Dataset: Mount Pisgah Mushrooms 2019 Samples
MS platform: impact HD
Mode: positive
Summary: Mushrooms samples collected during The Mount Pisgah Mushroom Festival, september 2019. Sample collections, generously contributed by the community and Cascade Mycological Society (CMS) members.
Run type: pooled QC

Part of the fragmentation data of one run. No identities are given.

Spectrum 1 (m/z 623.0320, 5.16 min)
<Mz>331.945 393.965 413.970 415.965 455.984 475.989 477.986 540.003 558.014 623.032</Mz>
<intensity>96 151 120 117 166 183 333 876 266 1000</intensity>

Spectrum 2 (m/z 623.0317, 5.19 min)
<Mz>393.963 413.971 415.965 455.983 475.991 477.986 540.005 541.009 558.013 623.033</Mz>
<intensity>169 130 119 163 185 326 795 98 228 1000</intensity>

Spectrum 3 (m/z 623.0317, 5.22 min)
<Mz>331.944 393.963 415.966 455.984 475.991 477.985 540.003 541.005 558.016 623.031</Mz>
<intensity>114 166 84 131 176 279 689 84 246 1000</intensity>

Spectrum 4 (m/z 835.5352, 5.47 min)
<Mz>134.980 137.110 239.222 245.212 313.261 338.285 575.501 576.507 577.506 578.510</Mz>
<intensity>21 43 56 27 36 22 1000 417 117 23</intensity>

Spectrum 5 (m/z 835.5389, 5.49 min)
<Mz>95.059 107.062 109.076 154.997 239.222 263.224 337.265 575.501 576.505 577.507</Mz>
<intensity>47 44 77 35 44 68 41 1000 531 141</intensity>

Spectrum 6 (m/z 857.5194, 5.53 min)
<Mz>263.226 283.006 284.008 575.504 576.509 597.482 599.497 601.522 602.518 857.519</Mz>
<intensity>43 1000 58 219 119 125 54 323 81 308</intensity>

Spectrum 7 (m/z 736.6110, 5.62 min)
<Mz>109.077 135.095 263.225 337.261 473.191 474.375 475.384 599.503 600.509 736.611</Mz>
<intensity>49 42 48 53 156 157 57 1000 270 523</intensity>

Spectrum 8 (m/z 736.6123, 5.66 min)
<Mz>236.136 263.222 337.267 473.194 474.377 475.382 499.371 599.501 600.505 736.610</Mz>
<intensity>107 100 94 70 284 103 81 1000 295 565</intensity>

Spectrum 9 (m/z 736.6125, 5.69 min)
<Mz>263.226 306.270 461.209 473.191 474.375 475.377 498.382 599.502 600.504 736.616</Mz>
<intensity>127 68 62 109 199 138 131 1000 334 645</intensity>

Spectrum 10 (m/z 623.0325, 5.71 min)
<Mz>331.944 351.954 393.964 415.968 455.983 475.988 477.986 540.004 558.015 623.033</Mz>
<intensity>136 107 183 119 204 178 296 815 222 1000</intensity>

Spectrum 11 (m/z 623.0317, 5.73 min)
<Mz>393.964 413.972 415.964 455.983 475.987 477.984 540.005 541.006 558.014 623.030</Mz>
<intensity>179 116 86 168 193 327 798 96 262 1000</intensity>

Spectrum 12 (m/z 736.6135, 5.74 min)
<Mz>236.134 263.229 473.194 474.375 475.378 480.362 498.375 599.503 600.502 736.609</Mz>
<intensity>91 121 111 253 78 64 107 996 193 1000</intensity>

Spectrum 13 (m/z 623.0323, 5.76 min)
<Mz>331.944 393.963 413.972 455.983 475.989 477.987 540.003 541.007 558.015 623.031</Mz>
<intensity>109 194 102 168 170 318 920 95 261 1000</intensity>

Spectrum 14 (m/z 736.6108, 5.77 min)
<Mz>236.135 263.224 337.262 474.377 475.375 480.362 498.375 599.503 600.506 736.611</Mz>
<intensity>164 80 69 338 120 71 150 1000 319 788</intensity>

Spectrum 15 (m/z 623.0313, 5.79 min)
<Mz>331.946 393.964 413.970 415.967 455.983 475.990 477.983 540.003 558.013 623.032</Mz>
<intensity>91 247 140 140 144 216 386 894 323 1000</intensity>

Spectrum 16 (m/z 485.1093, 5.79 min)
<Mz>134.002 223.048 226.044 485.108</Mz>
<intensity>38 44 34 1000</intensity>

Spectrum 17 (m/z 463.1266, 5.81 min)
<Mz>207.018 223.048 224.050 225.028 226.028 281.034 285.000 299.050 300.054 301.045</Mz>
<intensity>211 580 199 1000 246 345 171 910 177 215</intensity>

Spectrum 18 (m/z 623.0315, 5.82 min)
<Mz>331.944 393.962 413.969 415.966 455.982 475.992 477.982 540.005 558.016 623.032</Mz>
<intensity>112 157 136 106 187 192 268 806 297 1000</intensity>

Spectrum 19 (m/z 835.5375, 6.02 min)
<Mz>93.042 184.057 239.226 263.224 313.263 575.503 576.505 577.511 578.523 741.443</Mz>
<intensity>33 29 58 26 84 1000 335 168 43 25</intensity>

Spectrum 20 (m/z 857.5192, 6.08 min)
<Mz>263.225 283.007 284.010 575.492 576.504 597.496 601.519 602.523 741.445 857.522</Mz>
<intensity>43 1000 77 126 124 59 458 141 53 183</intensity>

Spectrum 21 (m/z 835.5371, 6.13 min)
<Mz>83.058 121.076 184.055 239.220 263.224 313.271 573.496 575.503 576.504 577.506</Mz>
<intensity>41 51 85 84 77 51 48 1000 449 123</intensity>

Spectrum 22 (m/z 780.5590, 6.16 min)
<Mz>184.055 185.058 207.980 263.226 337.264 350.261 599.503 600.508 780.552</Mz>
<intensity>1000 31 22 36 28 21 381 106 26</intensity>

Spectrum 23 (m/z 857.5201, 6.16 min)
<Mz>263.227 283.006 284.011 575.504 577.508 601.521 602.524 742.447 763.431 857.529</Mz>
<intensity>54 1000 119 149 89 437 150 60 93 205</intensity>

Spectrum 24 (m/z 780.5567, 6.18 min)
<Mz>184.055 185.058 207.981 263.224 337.266 350.258 599.502 600.508 780.546</Mz>
<intensity>1000 69 27 32 47 21 421 127 30</intensity>

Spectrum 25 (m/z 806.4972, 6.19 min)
<Mz>120.943 184.055 207.981 547.471 599.499 600.505 621.483 746.483 804.553 806.493</Mz>
<intensity>98 114 1000 317 217 125 249 99 153 170</intensity>

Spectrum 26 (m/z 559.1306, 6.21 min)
<Mz>223.046 224.046 225.046 281.038 283.040 300.057 357.060 559.128</Mz>
<intensity>41 23 29 26 20 35 41 1000</intensity>

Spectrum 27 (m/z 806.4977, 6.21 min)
<Mz>146.960 207.981 547.472 599.507 600.506 621.492 622.489 763.432 804.559 806.487</Mz>
<intensity>84 1000 170 197 91 178 100 100 175 132</intensity>

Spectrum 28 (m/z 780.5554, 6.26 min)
<Mz>124.977 184.055 185.060 207.981 263.223 337.263 350.256 599.502 600.505 780.556</Mz>
<intensity>30 1000 40 36 46 37 26 513 116 42</intensity>

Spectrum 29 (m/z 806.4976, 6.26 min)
<Mz>120.942 146.961 184.054 207.981 547.472 599.500 600.506 621.481 804.552 806.494</Mz>
<intensity>99 136 129 1000 121 192 120 281 142 134</intensity>

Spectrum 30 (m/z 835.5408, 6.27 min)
<Mz>85.074 95.060 137.110 184.054 263.223 573.484 574.493 575.505 576.503 577.506</Mz>
<intensity>66 94 95 110 65 314 253 1000 510 116</intensity>

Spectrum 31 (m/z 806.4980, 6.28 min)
<Mz>146.961 184.055 207.982 599.505 600.509 621.486 745.480 763.428 804.551 806.496</Mz>
<intensity>128 193 1000 161 92 250 129 92 144 188</intensity>

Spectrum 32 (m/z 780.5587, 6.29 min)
<Mz>124.978 184.055 185.059 207.981 263.222 337.262 350.258 599.502 600.507 780.556</Mz>
<intensity>23 1000 75 34 31 34 33 451 118 24</intensity>

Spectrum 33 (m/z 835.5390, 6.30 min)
<Mz>123.091 135.095 184.053 263.224 337.266 573.482 574.488 575.502 576.505 577.507</Mz>
<intensity>94 67 124 73 62 450 149 1000 496 84</intensity>

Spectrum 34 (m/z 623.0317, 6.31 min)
<Mz>331.943 393.962 413.973 415.968 455.981 475.988 477.987 540.004 558.016 623.032</Mz>
<intensity>114 168 122 124 144 183 291 823 309 1000</intensity>

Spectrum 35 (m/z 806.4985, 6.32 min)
<Mz>184.056 207.982 599.503 600.503 621.479 622.492 746.476 763.429 804.560 806.507</Mz>
<intensity>138 1000 228 95 234 105 92 93 130 139</intensity>

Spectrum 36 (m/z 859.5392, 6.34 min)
<Mz>123.093 263.225 283.007 575.502 599.503 600.507 601.514 602.519 763.434 857.513</Mz>
<intensity>71 73 406 77 1000 398 228 98 51 103</intensity>

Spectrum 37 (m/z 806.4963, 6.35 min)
<Mz>120.941 146.960 184.056 207.981 547.465 599.504 600.516 621.484 763.432 806.501</Mz>
<intensity>92 196 292 1000 103 250 96 230 143 143</intensity>

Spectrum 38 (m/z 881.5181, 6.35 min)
<Mz>283.006 284.011 285.017 599.502 600.511 601.515 621.489 741.438 879.506 881.522</Mz>
<intensity>1000 75 30 149 63 43 69 32 49 215</intensity>

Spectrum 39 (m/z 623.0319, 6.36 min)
<Mz>393.962 413.972 415.966 455.981 475.990 477.988 540.003 541.010 558.015 623.032</Mz>
<intensity>122 108 83 120 116 258 676 64 204 1000</intensity>

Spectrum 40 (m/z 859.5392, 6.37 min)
<Mz>123.094 263.225 283.004 337.265 599.503 600.507 601.514 602.523 763.427 857.524</Mz>
<intensity>37 95 192 86 1000 508 220 80 38 67</intensity>

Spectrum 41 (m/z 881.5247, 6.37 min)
<Mz>283.007 284.011 285.015 599.505 600.505 601.527 602.515 621.484 622.494 881.521</Mz>
<intensity>1000 85 38 178 106 48 32 79 31 255</intensity>

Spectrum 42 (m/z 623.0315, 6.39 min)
<Mz>331.943 351.950 393.963 413.972 455.981 475.988 477.987 540.003 558.015 623.031</Mz>
<intensity>122 109 157 150 192 156 313 798 236 1000</intensity>

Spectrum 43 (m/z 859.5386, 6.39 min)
<Mz>123.092 161.112 263.225 283.006 337.262 575.502 599.502 600.507 601.514 602.518</Mz>
<intensity>38 30 67 109 53 32 1000 352 175 46</intensity>

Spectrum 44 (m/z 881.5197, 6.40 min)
<Mz>264.994 283.007 284.010 285.021 599.503 600.508 621.490 622.490 879.502 881.519</Mz>
<intensity>31 1000 83 52 131 92 58 32 36 253</intensity>

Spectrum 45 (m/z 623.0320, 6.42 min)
<Mz>331.945 393.962 415.968 455.985 475.989 477.984 540.004 541.008 558.013 623.030</Mz>
<intensity>70 147 136 163 198 328 789 79 268 1000</intensity>

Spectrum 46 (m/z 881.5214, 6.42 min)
<Mz>263.224 283.007 284.010 285.018 599.501 600.503 601.513 621.483 622.490 881.519</Mz>
<intensity>23 1000 75 27 141 56 36 58 36 238</intensity>

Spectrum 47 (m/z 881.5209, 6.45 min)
<Mz>263.224 283.006 284.009 285.016 599.504 600.509 601.514 621.486 622.488 881.521</Mz>
<intensity>24 1000 84 40 143 68 33 76 43 259</intensity>

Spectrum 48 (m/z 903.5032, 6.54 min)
<Mz>286.979 288.992 304.989 461.206 599.500 600.509 603.530 604.545 741.450 903.508</Mz>
<intensity>1000 54 93 52 127 102 136 36 47 939</intensity>

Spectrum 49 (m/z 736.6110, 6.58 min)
<Mz>236.134 456.365 461.205 474.376 475.381 498.377 500.391 599.505 734.596 736.611</Mz>
<intensity>180 68 54 490 153 170 43 142 67 1000</intensity>

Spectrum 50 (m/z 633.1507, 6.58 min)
<Mz>223.047 224.047 225.029 226.027 285.000 299.056 355.060 356.061 357.061 633.151</Mz>
<intensity>65 29 30 40 42 30 30 47 88 1000</intensity>

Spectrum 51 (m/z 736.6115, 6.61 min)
<Mz>236.135 456.358 461.199 474.376 475.378 480.364 498.375 599.506 734.600 736.611</Mz>
<intensity>146 62 61 409 155 61 177 76 43 1000</intensity>

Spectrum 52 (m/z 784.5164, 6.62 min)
<Mz>184.055 185.058 207.981 263.227 337.270 350.263 599.505 600.505 601.521 782.572</Mz>
<intensity>1000 62 47 35 31 43 299 169 49 92</intensity>

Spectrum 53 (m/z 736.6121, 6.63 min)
<Mz>236.134 237.137 456.359 461.201 474.377 475.380 498.380 599.503 734.597 736.611</Mz>
<intensity>184 53 88 116 471 171 127 114 83 1000</intensity>

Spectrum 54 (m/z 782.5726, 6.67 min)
<Mz>124.974 184.055 185.060 207.982 263.222 337.264 599.505 600.503 601.513 782.569</Mz>
<intensity>26 1000 36 68 31 48 395 153 43 57</intensity>

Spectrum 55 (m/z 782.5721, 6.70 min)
<Mz>184.055 185.058 207.982 263.223 337.264 350.258 599.504 600.507 601.510 782.571</Mz>
<intensity>1000 68 46 69 45 41 405 207 43 83</intensity>

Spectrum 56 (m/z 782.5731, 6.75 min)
<Mz>184.055 185.058 207.981 337.268 350.256 413.265 599.504 600.509 601.518 782.577</Mz>
<intensity>1000 71 94 35 34 33 322 104 104 90</intensity>

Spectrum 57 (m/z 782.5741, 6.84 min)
<Mz>184.055 185.058 207.979 337.260 597.485 599.502 600.506 601.526 780.561 782.575</Mz>
<intensity>1000 88 121 42 42 328 143 56 47 71</intensity>

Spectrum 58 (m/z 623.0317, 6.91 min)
<Mz>331.945 351.954 393.961 455.983 475.989 477.986 540.003 541.004 558.014 623.032</Mz>
<intensity>125 104 210 236 204 366 906 171 263 1000</intensity>

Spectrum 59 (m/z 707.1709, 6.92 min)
<Mz>223.048 225.044 299.051 355.059 356.062 357.062 361.018 563.504 607.392 707.172</Mz>
<intensity>36 33 57 37 79 124 35 36 41 1000</intensity>

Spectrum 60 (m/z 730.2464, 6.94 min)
<Mz>83.058 184.056 185.056 317.238 337.270 589.512 597.487 619.472 637.475 717.446</Mz>
<intensity>99 1000 73 79 97 115 356 666 99 158</intensity>
